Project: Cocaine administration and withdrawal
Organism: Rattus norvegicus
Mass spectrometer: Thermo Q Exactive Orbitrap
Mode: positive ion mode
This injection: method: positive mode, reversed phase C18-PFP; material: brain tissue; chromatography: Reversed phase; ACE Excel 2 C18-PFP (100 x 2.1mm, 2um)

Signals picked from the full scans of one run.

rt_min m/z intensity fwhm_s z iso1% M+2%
4.32 212.1 3.7e4 3 - - -
4.32 993.8 3.5e4 2 - - -
4.32 782.2 2.8e4 3 - - -
4.33 537.3 5.4e4 4 - - -
4.33 324.0 4.3e4 2 - - -
4.33 356.2 4.1e4 2 1 27 -
4.33 190.2 3.2e4 2 - - -
4.33 178.1 2.9e4 3 - - -
4.33 554.1 8.5e4 3 - - -
4.33 773.0 5.8e4 2 - - -
4.33 778.8 5.7e4 3 - - -
4.33 904.8 5.4e4 2 - - -
4.33 869.2 5.0e4 3 - - -
4.33 831.2 4.8e4 3 - - -
4.33 830.3 3.7e4 6 - - -
4.33 86.5 2.8e4 18 - - -
4.34 546.8 7.8e4 2 - - -
4.34 822.0 6.9e4 2 - - -
4.34 801.6 6.3e4 1 - - -
4.34 206.9 5.4e4 29 - - -
4.34 923.0 4.0e4 2 - - -
4.35 541.2 5.9e4 2 - - -
4.35 946.1 5.7e4 2 - - -
4.35 841.5 5.4e4 4 - - -
4.35 548.2 4.0e4 2 - - -
4.35 982.7 2.8e4 4 - - -
4.35 943.9 8.4e4 3 1 67 -
4.35 786.9 6.9e4 3 - - -
4.35 955.7 6.6e4 2 - - -
4.35 953.6 5.8e4 3 - - -
4.35 939.6 5.7e4 3 - - -
4.35 906.7 4.8e4 2 - - -
4.35 799.0 4.6e4 3 - - -
4.35 561.3 4.3e4 3 - - -
4.35 959.6 3.1e4 2 - - -
4.35 877.2 2.9e4 4 - - -
4.36 568.8 8.3e4 2 - - -
4.36 967.8 6.9e4 2 1 54 -
4.36 555.7 6.0e4 2 - - -
4.36 562.5 5.1e4 3 - - -
